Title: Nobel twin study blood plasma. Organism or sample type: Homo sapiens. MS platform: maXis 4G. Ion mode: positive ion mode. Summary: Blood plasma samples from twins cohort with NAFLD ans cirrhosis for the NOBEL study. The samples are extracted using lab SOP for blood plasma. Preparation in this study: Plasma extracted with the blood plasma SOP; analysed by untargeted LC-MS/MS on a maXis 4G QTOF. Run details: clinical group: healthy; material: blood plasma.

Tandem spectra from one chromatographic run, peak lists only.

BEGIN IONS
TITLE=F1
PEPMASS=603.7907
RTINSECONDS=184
86.0949 14
120.0816 24
121.0803 12
157.1921 12
169.0586 40
173.0878 12
181.0673 12
181.0960 20
235.1079 14
241.1201 16
274.1188 13
284.0858 36
352.2148 11
372.1873 13
385.1536 12
403.1672 15
422.0450 13
445.2545 43
446.2361 12
456.2211 11
494.7351 11
534.2653 15
539.2820 10
562.2944 16
564.2657 10
574.2968 40
600.2806 15
603.7875 100
END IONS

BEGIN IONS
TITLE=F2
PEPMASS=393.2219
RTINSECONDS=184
84.0812 10
84.9608 11
86.0949 9
97.9726 15
110.0688 11
128.0924 17
129.1135 20
130.0657 13
138.0856 13
149.0097 10
159.1570 9
168.0418 10
197.0500 16
209.1665 9
227.1754 11
231.1707 58
241.0285 9
248.1494 11
257.0860 11
258.9733 12
258.9990 9
273.1831 100
274.1837 23
279.0921 10
305.9085 12
313.0550 9
325.1528 10
375.2057 10
END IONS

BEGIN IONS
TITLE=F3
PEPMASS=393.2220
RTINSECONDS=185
86.0962 9
114.0925 9
128.1058 52
129.1079 7
146.0108 4
230.1307 5
231.1703 11
255.1705 4
273.1174 5
273.1815 100
274.1901 9
309.1827 12
357.2079 5
393.2275 21
END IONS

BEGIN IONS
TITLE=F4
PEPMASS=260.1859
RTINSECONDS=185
85.0267 56
99.0782 7
120.0778 14
123.0817 5
129.0756 6
131.0029 5
136.9538 5
139.0728 9
153.0224 6
165.9835 6
169.0864 7
177.0248 9
182.0681 6
183.1083 8
197.0145 9
198.0269 5
200.9878 4
201.1139 18
203.1116 8
206.9802 4
215.0247 7
220.0993 6
225.1083 4
232.1555 3
235.9945 4
243.1146 4
244.1405 6
260.1874 100
END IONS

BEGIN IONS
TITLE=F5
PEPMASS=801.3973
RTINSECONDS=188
83.0210 19
86.0974 55
157.0973 27
168.0906 20
171.0777 19
185.0925 49
215.0703 18
227.1076 22
227.1759 18
270.1745 18
280.1653 40
281.0730 18
288.9297 23
298.1861 20
324.1146 19
391.1984 24
393.2492 20
394.0425 18
404.7146 19
410.1969 26
429.9166 18
558.3117 43
616.3148 24
652.3406 24
660.9954 25
741.8461 19
799.8969 34
801.4060 100
END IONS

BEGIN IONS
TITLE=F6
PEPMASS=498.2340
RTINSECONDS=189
120.0796 100
141.1024 11
166.0853 68
186.1271 16
187.1272 11
198.0910 16
210.0255 10
225.0994 14
249.1407 14
266.0790 12
293.1427 11
301.0120 10
305.9726 11
321.1882 14
324.1701 11
327.1778 10
331.1058 10
341.1667 10
351.1716 13
361.8763 11
383.6873 10
394.9585 13
481.8477 10
483.2831 12
487.2405 10
495.5536 14
496.2269 12
496.2687 17
END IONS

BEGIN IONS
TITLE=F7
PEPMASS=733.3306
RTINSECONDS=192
96.0468 15
136.0736 26
145.0575 17
167.1002 16
175.0715 30
182.0808 25
183.0860 19
185.0573 24
187.0750 24
235.1072 18
239.0903 19
242.0752 27
254.1440 15
259.1123 15
313.1513 26
314.1817 18
359.1277 19
424.2319 23
445.2325 29
446.1581 20
504.2117 17
543.1667 18
545.7890 18
611.1675 20
645.3395 61
671.3223 16
674.3674 19
733.3369 100
END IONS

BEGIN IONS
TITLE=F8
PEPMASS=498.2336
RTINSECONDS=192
80.0498 4
110.0717 17
118.0842 4
120.0804 100
121.0839 19
146.0864 5
166.0867 86
167.0915 7
186.1266 6
210.0894 5
221.1272 5
241.1236 5
289.1266 4
313.1530 13
314.1578 6
317.0549 7
333.1898 4
346.1537 7
399.2293 5
401.6939 14
402.1930 9
406.6891 14
407.1847 7
416.1876 9
421.1699 7
438.2122 5
442.2058 7
457.6998 7
END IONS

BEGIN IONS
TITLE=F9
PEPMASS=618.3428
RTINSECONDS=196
86.0965 13
101.0710 7
129.1020 18
130.0842 7
159.0937 8
173.1285 11
179.0943 6
197.1328 9
212.0794 7
227.1024 8
240.1360 10
240.1549 7
245.9370 12
246.9172 6
247.9292 7
324.1485 7
331.9528 7
333.9498 8
393.9630 13
477.9866 11
539.9980 15
540.9521 10
559.2921 7
575.4583 7
578.9733 9
580.3494 13
582.3353 11
618.3452 100
END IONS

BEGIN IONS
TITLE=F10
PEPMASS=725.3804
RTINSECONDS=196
102.0529 13
131.0762 17
143.0493 12
143.1151 11
159.0875 18
173.1279 20
182.0782 18
188.1497 11
211.1175 12
217.1167 13
239.1112 28
254.1477 15
268.1827 11
277.1360 21
279.0304 12
307.0829 13
338.2049 17
371.2043 12
378.1881 12
402.2187 22
402.7159 19
524.2571 16
545.0227 11
553.8434 11
645.3596 12
661.0390 12
717.3627 12
725.3840 100
END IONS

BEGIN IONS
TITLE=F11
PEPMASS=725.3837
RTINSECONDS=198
110.0695 17
120.0814 12
136.0763 24
159.0942 14
160.0959 10
173.1291 12
184.0737 11
222.0927 18
223.1235 13
228.1077 12
274.1259 15
279.0522 11
308.1649 14
317.0266 10
317.1404 11
323.1831 17
404.1540 15
478.2668 16
508.2920 20
509.2704 13
510.7620 12
554.2175 11
563.5028 11
583.4236 11
610.2145 12
645.3661 29
660.8375 17
725.3865 100
END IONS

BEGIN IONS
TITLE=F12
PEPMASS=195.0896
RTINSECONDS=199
93.0665 12
123.0794 8
126.9742 11
130.0653 10
133.0650 8
135.0455 19
137.0617 7
138.0690 16
139.0682 8
148.0744 28
149.0610 8
149.0777 10
149.9663 11
150.0897 10
151.0742 16
151.1138 8
152.1087 4
160.9924 9
165.0567 12
170.9387 6
176.0141 12
176.0672 16
177.0769 9
179.1057 7
183.0546 9
188.0222 7
195.0865 100
END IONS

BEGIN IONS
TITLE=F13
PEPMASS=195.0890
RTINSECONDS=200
83.9289 7
91.0529 8
98.9851 9
119.0879 9
120.0464 10
121.0945 13
125.0830 19
128.0435 9
133.0794 10
135.0432 24
135.9695 14
137.0613 8
138.0658 14
139.0676 16
148.0769 36
150.0546 7
152.1038 9
153.0107 8
154.9706 9
157.0362 15
161.0962 10
163.1123 10
176.0683 30
176.9734 8
179.1023 9
182.2285 9
193.0468 9
195.0890 100
END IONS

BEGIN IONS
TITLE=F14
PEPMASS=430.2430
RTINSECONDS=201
86.0971 6
115.0401 8
123.1190 14
131.0379 5
133.9866 4
153.9595 4
159.0679 22
173.1260 4
176.0928 5
177.9554 3
186.9890 5
216.1227 47
217.1224 12
235.1752 4
241.0935 4
242.1419 6
255.1577 4
310.1469 4
313.0583 5
323.1618 5
331.0726 4
335.1171 4
350.7354 5
392.2444 4
394.1002 4
394.2249 4
417.0009 5
430.2400 100
END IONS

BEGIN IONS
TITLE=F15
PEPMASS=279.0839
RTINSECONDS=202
85.0639 7
86.0972 7
93.0569 6
111.0818 6
113.0586 8
117.0859 6
123.1160 5
141.0276 7
142.9991 8
158.9982 6
178.9984 9
193.0848 6
195.0479 6
196.9745 6
202.1294 7
211.0633 7
217.1274 8
220.0233 5
221.1169 6
225.1289 5
237.1100 7
240.0010 6
245.1087 9
251.0441 8
261.0736 17
262.0786 7
268.9218 7
279.0826 100
END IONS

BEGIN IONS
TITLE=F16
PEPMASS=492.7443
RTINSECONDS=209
110.0720 12
120.0790 11
130.0595 9
130.0817 9
169.0957 10
172.9615 11
195.0893 13
202.1065 9
245.8899 8
296.1481 9
372.7855 10
411.1806 12
432.7266 28
433.2296 32
434.1679 9
448.1722 9
449.0913 10
451.2283 8
461.8123 11
465.7243 12
467.7719 12
475.2419 25
475.2915 10
483.2036 9
489.7519 22
490.2588 26
490.7126 100
491.2189 18
END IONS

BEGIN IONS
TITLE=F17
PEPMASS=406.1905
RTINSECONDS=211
86.0401 25
86.0962 59
128.1074 85
156.0624 20
163.1092 18
164.1041 21
169.0983 17
230.1406 18
233.0720 16
240.1018 19
241.1146 19
245.1862 42
263.1320 20
267.1061 18
286.0724 23
287.1963 100
307.0187 17
317.0555 19
323.2116 17
326.6917 20
337.2020 33
341.1838 17
348.0663 19
370.4550 17
371.2091 19
380.9961 18
390.2516 21
403.9322 25
END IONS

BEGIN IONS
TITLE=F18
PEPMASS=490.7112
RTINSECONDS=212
86.0962 11
104.1080 9
110.0703 18
136.0978 13
198.0479 10
202.9495 10
216.1337 10
227.0874 12
234.9465 9
250.0466 12
307.1099 9
317.0356 12
318.0443 9
322.0676 12
330.9603 11
368.1573 9
393.0919 9
397.7162 9
403.0156 13
403.1228 10
422.1070 11
443.2213 12
446.0302 9
452.5289 9
453.0802 10
481.6989 12
482.1947 12
490.7089 100
END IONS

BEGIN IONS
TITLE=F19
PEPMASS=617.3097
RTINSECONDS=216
84.0806 56
110.0723 53
113.0787 42
120.0796 69
121.0896 37
129.1010 100
155.0802 44
157.1315 42
185.0930 46
224.1143 48
242.1485 40
246.9273 52
247.9311 40
269.9326 40
285.1762 38
287.9442 51
312.1650 44
323.1069 51
354.1309 44
393.9745 41
413.9795 85
475.9947 66
478.0013 64
486.2638 39
539.5850 53
540.0183 79
558.0136 65
606.7311 42
END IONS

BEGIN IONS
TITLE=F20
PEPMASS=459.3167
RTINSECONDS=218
86.0968 53
122.0559 15
132.1037 15
141.0633 12
143.1155 14
162.1075 14
187.1418 98
188.1425 12
215.1357 100
216.1424 19
223.0973 16
245.1862 88
255.0154 12
263.1072 12
266.1132 13
291.1172 13
297.0786 13
309.0134 12
312.9781 15
328.2159 12
330.1774 12
337.9869 13
362.0156 13
368.9916 12
384.0310 12
441.1232 12
441.9215 16
459.3168 27
END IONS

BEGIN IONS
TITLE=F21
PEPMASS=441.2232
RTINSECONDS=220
86.0966 15
99.0506 4
116.0677 4
128.1062 50
184.0710 7
230.1375 6
250.1541 4
275.1746 8
277.1071 5
279.1725 17
281.1290 4
321.1811 100
322.1857 11
323.1845 5
339.2152 5
345.8553 5
357.1833 21
358.1866 6
361.1883 6
389.7879 4
395.0940 5
399.2256 5
405.2005 4
418.8220 9
423.2242 6
436.2322 5
437.1088 5
441.2266 19
END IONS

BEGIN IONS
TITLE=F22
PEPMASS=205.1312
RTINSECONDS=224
93.0370 9
98.9861 7
118.9426 4
122.0181 7
143.1031 6
143.9935 7
144.9926 6
163.1142 19
169.0836 8
178.1222 47
178.1902 5
181.0148 3
187.0400 5
188.0755 10
189.1061 10
201.0220 5
205.1334 100
END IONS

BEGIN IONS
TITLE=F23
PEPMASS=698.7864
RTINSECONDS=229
120.0805 100
121.0857 19
141.0650 10
174.1330 10
177.0852 27
189.0880 8
230.0746 17
244.1311 8
268.1340 12
306.1413 13
373.1361 10
382.1764 16
383.1539 12
408.9597 11
471.2182 10
497.1982 14
520.9911 9
535.0222 9
535.2300 9
549.1968 8
563.7196 8
576.1848 9
577.7813 8
610.7446 8
654.7737 10
654.8367 8
655.7704 9
690.7632 9
END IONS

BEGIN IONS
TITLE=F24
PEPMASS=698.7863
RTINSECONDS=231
120.0804 60
121.0809 15
129.1010 6
159.0789 8
177.0885 100
178.0844 10
230.0730 5
235.1131 9
245.0869 8
268.1282 18
298.1084 6
310.1434 6
323.8221 5
324.1585 28
337.1546 5
349.1511 5
355.1558 10
382.1840 7
453.2249 6
503.1725 6
507.2150 5
565.5511 5
611.2285 11
640.2886 10
645.7463 14
654.7685 7
690.2654 10
695.2762 7
END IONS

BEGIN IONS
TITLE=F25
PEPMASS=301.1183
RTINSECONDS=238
118.0664 11
158.0971 10
168.0847 9
185.1075 9
197.1177 12
199.0602 10
199.0944 9
199.1252 10
210.0877 18
211.0905 9
212.0965 10
225.0952 15
226.0696 13
227.1158 25
228.0952 13
229.1088 11
234.0434 11
240.0869 24
241.0859 10
254.0879 9
255.0672 11
255.1138 100
256.0729 13
256.1143 40
260.0042 9
261.0693 13
283.1096 26
301.1211 88
END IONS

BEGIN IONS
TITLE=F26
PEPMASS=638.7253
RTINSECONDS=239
84.0816 29
86.0944 79
120.0783 23
126.0558 29
164.9240 26
177.0991 32
184.0710 24
184.1577 26
193.0783 28
255.2094 37
272.0457 25
306.9732 24
323.1486 24
325.0909 27
347.0688 29
356.1554 27
382.8069 30
421.1228 28
445.7232 23
472.2105 24
473.9030 30
542.6469 26
544.2922 26
581.8358 34
610.3416 28
612.6994 28
625.6758 32
638.7223 100
END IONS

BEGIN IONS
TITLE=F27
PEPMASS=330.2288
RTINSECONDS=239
109.0355 4
118.0621 4
120.0765 4
127.0508 4
145.0927 4
158.0396 4
166.0632 5
177.1247 6
183.8818 6
197.0694 10
199.1169 7
200.1043 6
210.0931 6
212.0972 4
213.1027 10
227.0845 9
227.1162 15
240.0853 20
241.0961 11
253.0945 7
255.1115 100
257.1399 7
266.0815 5
283.1066 5
301.1159 63
325.0961 4
330.2328 15
END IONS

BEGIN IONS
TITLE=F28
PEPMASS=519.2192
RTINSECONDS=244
86.0954 17
143.0923 26
164.9207 24
172.0463 18
175.1119 18
177.1263 23
196.1352 26
200.0338 22
249.1533 22
257.1835 20
268.0532 24
269.0855 19
301.2033 18
339.9434 20
343.1888 62
344.1937 32
356.9582 19
363.4384 19
420.8180 20
421.2175 19
425.9787 19
430.1031 23
437.0490 23
439.1229 19
456.6896 19
499.1359 23
517.4816 23
519.2225 100
END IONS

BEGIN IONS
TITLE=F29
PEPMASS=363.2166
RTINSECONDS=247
104.1067 26
110.8798 30
117.0728 36
119.0847 50
141.0595 28
148.0842 27
149.0257 28
163.1133 100
173.0096 34
177.1304 31
184.0687 26
186.9489 25
206.1091 34
209.1340 31
251.1832 28
264.1136 30
271.0724 25
271.1661 25
279.1763 26
301.1872 39
316.1583 31
331.2179 33
339.0081 36
341.0815 35
343.1042 27
344.0872 26
351.1487 29
353.1036 38
END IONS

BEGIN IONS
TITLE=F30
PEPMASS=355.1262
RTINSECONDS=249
84.0781 5
129.1017 5
137.1317 6
147.0468 6
152.0407 6
165.0083 4
195.9649 5
199.1058 5
204.9275 5
204.9969 5
205.9841 4
217.0312 6
221.1624 4
228.0343 5
246.0375 5
247.9789 5
250.1109 4
250.1564 9
253.0494 5
255.2151 9
279.1144 13
301.9135 5
302.2140 4
323.0993 100
324.1052 22
327.8828 5
353.1512 4
355.1314 67
END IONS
